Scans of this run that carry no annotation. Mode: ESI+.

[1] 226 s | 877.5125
[133.087] 100,
[177.114] 67,
[873.572] 75,
[874.404] 72

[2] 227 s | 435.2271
[87.044] 8,
[89.059] 100,
[102.066] 14,
[124.081] 10,
[131.070] 10,
[133.086] 99,
[144.078] 24,
[177.112] 59,
[221.139] 13,
[435.222] 65

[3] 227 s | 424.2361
[80.054] 13,
[89.059] 100,
[102.067] 29,
[103.039] 12,
[111.073] 13,
[124.082] 11,
[133.086] 69,
[146.096] 16,
[177.111] 23,
[422.269] 13

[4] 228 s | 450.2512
[89.060] 19,
[133.085] 18,
[144.077] 18,
[166.090] 9,
[177.113] 10,
[447.235] 100,
[447.736] 71,
[448.238] 34

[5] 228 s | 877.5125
[89.058] 93,
[134.091] 62,
[155.070] 68,
[177.108] 100,
[873.386] 71,
[873.536] 76,
[874.534] 55

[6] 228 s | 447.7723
[89.060] 89,
[133.086] 100,
[144.077] 40,
[166.091] 20,
[175.094] 10,
[177.113] 52,
[221.138] 15,
[240.113] 12,
[425.219] 22,
[425.724] 17

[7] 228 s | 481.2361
[233.064] 8,
[277.094] 13,
[360.181] 8,
[414.202] 8,
[436.212] 30,
[436.710] 12,
[450.245] 75,
[450.745] 19,
[458.226] 100,
[458.727] 45

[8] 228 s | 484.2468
[233.068] 12,
[436.211] 11,
[436.713] 12,
[450.243] 100,
[450.748] 47,
[451.249] 14,
[458.227] 50,
[458.730] 33,
[482.286] 12,
[484.252] 22

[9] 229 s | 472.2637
[89.061] 1,
[133.085] 1,
[144.078] 1,
[166.090] 1,
[177.114] 1,
[182.091] 1,
[469.248] 7,
[469.752] 6,
[470.255] 2,
[472.258] 100

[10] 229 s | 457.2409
[89.060] 69,
[102.068] 14,
[133.086] 100,
[144.078] 46,
[166.089] 19,
[177.112] 55,
[221.139] 19,
[286.108] 16,
[455.227] 14,
[455.270] 40

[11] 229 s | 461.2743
[89.060] 65,
[124.081] 8,
[133.086] 100,
[144.077] 53,
[166.090] 23,
[177.112] 57,
[210.115] 7,
[221.138] 16,
[283.176] 8,
[458.234] 6

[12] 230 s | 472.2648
[89.060] 20,
[133.086] 28,
[144.077] 25,
[166.090] 19,
[177.112] 18,
[469.250] 100,
[469.750] 71,
[470.253] 23

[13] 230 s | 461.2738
[89.060] 76,
[133.086] 100,
[144.077] 53,
[146.094] 8,
[158.116] 10,
[166.091] 35,
[177.113] 58,
[188.104] 16,
[221.140] 19,
[272.185] 9

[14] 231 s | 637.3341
[343.166] 32,
[344.173] 100,
[345.176] 21,
[346.180] 3,
[468.251] 4,
[469.257] 24,
[470.260] 10,
[510.223] 6,
[512.236] 13,
[513.248] 4

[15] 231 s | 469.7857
[89.060] 86,
[133.085] 75,
[144.076] 69,
[156.076] 64,
[166.090] 66,
[177.113] 49,
[344.175] 100,
[345.180] 34,
[467.314] 29,
[468.254] 73

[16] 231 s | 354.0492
[105.033] 100,
[245.059] 38,
[272.202] 67,
[273.077] 63,
[274.085] 43,
[290.080] 39,
[290.215] 78,
[305.074] 95,
[325.046] 45,
[352.249] 40

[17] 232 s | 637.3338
[180.102] 5,
[343.164] 39,
[344.173] 100,
[345.175] 18,
[469.256] 16,
[470.260] 6,
[510.226] 12,
[512.238] 18,
[633.838] 6,
[637.324] 41

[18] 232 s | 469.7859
[89.060] 23,
[110.071] 21,
[133.085] 35,
[156.078] 100,
[157.065] 20,
[177.111] 34,
[343.169] 16,
[344.171] 55,
[345.179] 21,
[468.250] 50

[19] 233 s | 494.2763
[89.059] 1,
[133.085] 2,
[144.078] 1,
[166.090] 1,
[177.114] 1,
[188.104] 1,
[491.262] 5,
[491.764] 3,
[492.258] 1,
[494.270] 100

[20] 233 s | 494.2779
[89.062] 12,
[133.086] 26,
[144.077] 17,
[166.091] 13,
[177.111] 20,
[188.102] 13,
[210.118] 12,
[491.262] 100,
[491.763] 94,
[492.271] 28

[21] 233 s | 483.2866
[89.060] 30,
[133.086] 35,
[144.077] 16,
[177.112] 22,
[188.104] 6,
[221.138] 5,
[349.151] 5,
[359.198] 12,
[361.187] 100,
[362.190] 13

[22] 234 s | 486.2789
[89.059] 7,
[133.085] 4,
[196.109] 4,
[343.175] 13,
[345.144] 4,
[359.197] 25,
[360.203] 5,
[361.187] 100,
[362.190] 24,
[486.272] 20

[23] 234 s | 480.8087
[89.061] 41,
[133.085] 71,
[144.077] 79,
[166.090] 38,
[177.111] 24,
[359.196] 100,
[360.203] 17,
[478.222] 18,
[479.181] 15,
[479.242] 37

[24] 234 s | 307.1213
[92.050] 44,
[108.045] 97,
[110.060] 7,
[124.049] 6,
[141.054] 12,
[154.061] 9,
[156.010] 24,
[156.077] 100,
[173.059] 13,
[245.104] 5

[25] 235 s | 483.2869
[89.060] 12,
[126.090] 8,
[133.086] 23,
[144.076] 10,
[166.089] 9,
[177.112] 15,
[359.197] 100,
[360.199] 26,
[361.187] 50,
[481.178] 8

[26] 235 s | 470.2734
[110.072] 24,
[126.092] 6,
[152.071] 6,
[156.076] 30,
[166.086] 22,
[285.160] 10,
[344.171] 19,
[345.181] 100,
[346.185] 19,
[468.303] 15

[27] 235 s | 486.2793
[180.102] 9,
[196.110] 17,
[343.177] 7,
[345.145] 7,
[359.197] 100,
[360.201] 26,
[361.188] 80,
[362.190] 14,
[484.280] 14,
[486.274] 14

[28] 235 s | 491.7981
[73.029] 5,
[89.060] 16,
[133.087] 17,
[146.093] 5,
[177.110] 4,
[474.358] 100,
[475.362] 35,
[476.365] 5,
[489.282] 6,
[490.286] 7

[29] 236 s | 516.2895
[89.059] 1,
[133.088] 1,
[144.077] 2,
[166.088] 2,
[357.177] 1,
[513.275] 5,
[513.777] 4,
[514.223] 1,
[514.280] 3,
[516.283] 100

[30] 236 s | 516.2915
[89.060] 27,
[133.085] 52,
[144.079] 28,
[166.091] 26,
[177.114] 21,
[391.187] 24,
[513.275] 100,
[513.777] 49,
[514.137] 19,
[514.277] 52

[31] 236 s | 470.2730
[110.072] 3,
[126.092] 5,
[166.087] 8,
[180.102] 7,
[272.152] 3,
[285.159] 6,
[344.172] 8,
[345.181] 100,
[346.184] 25,
[347.186] 4

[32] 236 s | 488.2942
[110.071] 9,
[128.071] 16,
[178.097] 30,
[180.101] 7,
[196.108] 100,
[197.113] 11,
[345.147] 11,
[361.191] 6,
[474.358] 96,
[475.358] 9

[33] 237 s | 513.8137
[89.059] 33,
[133.085] 41,
[144.077] 97,
[166.091] 66,
[177.114] 41,
[229.153] 38,
[373.175] 46,
[498.257] 100,
[511.280] 55,
[512.218] 33

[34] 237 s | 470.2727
[83.086] 5,
[126.091] 7,
[166.086] 10,
[180.102] 5,
[272.154] 3,
[285.160] 7,
[344.174] 8,
[345.181] 100,
[346.184] 25,
[347.187] 3

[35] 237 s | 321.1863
[83.086] 26,
[108.081] 100,
[109.086] 9,
[122.096] 8,
[126.091] 22,
[136.076] 87,
[150.091] 82,
[168.103] 33,
[178.087] 14,
[196.096] 10

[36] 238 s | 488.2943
[128.072] 19,
[168.105] 14,
[178.097] 37,
[180.102] 19,
[196.108] 100,
[273.124] 10,
[345.145] 40,
[346.148] 15,
[474.359] 73,
[488.288] 15

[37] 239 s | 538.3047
[126.087] 32,
[133.084] 54,
[166.089] 45,
[180.103] 100,
[188.101] 46,
[482.060] 32,
[521.179] 32,
[535.280] 48,
[535.316] 45,
[535.782] 34

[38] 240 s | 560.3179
[111.044] 48,
[133.086] 100,
[155.069] 52,
[180.102] 89,
[207.060] 42,
[267.094] 42,
[363.158] 61,
[401.670] 41,
[557.288] 62,
[557.805] 65

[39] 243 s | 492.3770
[128.072] 6,
[180.101] 8,
[202.082] 5,
[203.146] 4,
[345.139] 4,
[474.358] 100,
[475.359] 32,
[476.367] 13,
[477.214] 4,
[489.317] 7

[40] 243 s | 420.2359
[83.087] 6,
[126.092] 7,
[161.126] 5,
[221.105] 6,
[235.121] 9,
[295.144] 100,
[296.149] 29,
[340.099] 5,
[354.133] 6,
[418.145] 6

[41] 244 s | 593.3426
[166.088] 4,
[180.102] 5,
[343.165] 14,
[344.173] 11,
[345.181] 72,
[346.185] 17,
[468.249] 100,
[469.252] 31,
[470.264] 48,
[471.268] 16

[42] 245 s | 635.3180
[155.068] 1,
[343.131] 15,
[344.133] 4,
[345.134] 2,
[481.181] 1,
[510.223] 100,
[511.226] 27,
[512.228] 4,
[513.231] 2

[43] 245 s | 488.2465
[81.033] 7,
[120.079] 7,
[180.101] 9,
[235.090] 7,
[321.129] 8,
[345.144] 100,
[346.150] 24,
[363.128] 9,
[364.140] 8,
[485.317] 8

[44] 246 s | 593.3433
[166.086] 7,
[180.101] 5,
[343.166] 52,
[344.172] 64,
[345.181] 83,
[346.184] 15,
[468.250] 100,
[469.255] 38,
[470.264] 48,
[471.270] 12

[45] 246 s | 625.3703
[301.157] 7,
[343.166] 9,
[344.173] 25,
[468.249] 73,
[469.253] 25,
[540.005] 13,
[593.333] 53,
[594.337] 19,
[622.029] 100,
[623.033] 29

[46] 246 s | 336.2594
[107.073] 12,
[120.082] 14,
[134.097] 7,
[163.138] 9,
[176.146] 7,
[246.222] 25,
[274.216] 82,
[275.218] 19,
[292.227] 100,
[293.228] 21

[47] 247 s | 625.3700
[301.155] 13,
[343.166] 12,
[344.173] 37,
[468.250] 100,
[469.254] 33,
[540.006] 13,
[593.333] 72,
[594.336] 29,
[622.029] 99,
[623.033] 25

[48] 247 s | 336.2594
[84.959] 11,
[120.082] 18,
[124.074] 13,
[176.146] 14,
[246.224] 24,
[247.222] 11,
[274.217] 100,
[275.219] 21,
[292.227] 75,
[293.229] 18

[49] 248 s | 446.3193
[101.059] 9,
[114.092] 9,
[136.063] 22,
[142.085] 43,
[160.097] 100,
[161.101] 9,
[260.186] 12,
[332.206] 14,
[401.141] 8,
[430.333] 24

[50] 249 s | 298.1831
[83.086] 81,
[124.077] 15,
[126.092] 86,
[152.072] 29,
[166.086] 100,
[178.088] 22,
[180.101] 19,
[211.121] 18,
[213.138] 16,
[285.163] 56

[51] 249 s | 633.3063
[383.123] 27,
[401.139] 57,
[402.142] 30,
[470.260] 15,
[471.273] 13,
[508.214] 100,
[509.215] 27,
[526.222] 21,
[595.355] 21,
[633.297] 65

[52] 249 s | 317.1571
[83.086] 90,
[126.092] 100,
[206.051] 26,
[218.050] 47,
[224.060] 32,
[236.060] 20,
[242.069] 53,
[254.071] 36,
[264.117] 13,
[287.128] 15

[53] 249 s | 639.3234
[345.153] 22,
[389.145] 70,
[390.151] 17,
[470.250] 26,
[512.221] 15,
[514.228] 100,
[515.235] 31,
[595.339] 12,
[637.302] 18,
[639.316] 45

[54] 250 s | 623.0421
[393.972] 13,
[415.973] 11,
[455.991] 11,
[468.249] 13,
[475.993] 15,
[477.991] 30,
[540.007] 79,
[558.018] 24,
[593.333] 11,
[623.033] 100

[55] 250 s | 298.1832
[83.086] 96,
[108.082] 35,
[122.095] 19,
[126.092] 88,
[166.088] 100,
[178.086] 21,
[180.103] 45,
[212.133] 19,
[225.142] 20,
[285.161] 70

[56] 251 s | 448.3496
[100.076] 3,
[128.071] 32,
[129.074] 3,
[156.101] 3,
[161.133] 7,
[255.211] 4,
[273.222] 4,
[430.332] 100,
[431.335] 32,
[432.336] 4

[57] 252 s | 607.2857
[180.102] 33,
[303.169] 8,
[304.174] 7,
[464.182] 9,
[464.221] 6,
[482.195] 7,
[589.267] 49,
[590.269] 19,
[605.316] 6,
[607.277] 100

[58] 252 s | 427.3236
[95.060] 17,
[100.077] 19,
[101.060] 21,
[113.070] 58,
[118.086] 15,
[128.070] 100,
[147.115] 10,
[273.223] 12,
[389.198] 9,
[427.319] 20

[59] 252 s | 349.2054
[105.070] 10,
[123.069] 12,
[136.076] 27,
[150.093] 9,
[179.131] 11,
[192.138] 9,
[262.217] 15,
[290.211] 100,
[291.215] 11,
[308.223] 84

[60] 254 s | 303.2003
[81.070] 38,
[91.056] 42,
[105.070] 38,
[117.071] 100,
[129.071] 45,
[143.084] 58,
[159.117] 34,
[183.118] 31,
[199.147] 47,
[239.180] 51

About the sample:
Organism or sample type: Homo sapiens
Acquired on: maXis
Preparation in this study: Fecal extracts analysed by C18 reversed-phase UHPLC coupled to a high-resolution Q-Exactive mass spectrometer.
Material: feces
Clinical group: ulcerative colitis
Dataset: IBD Severity Part 2 Human Samples
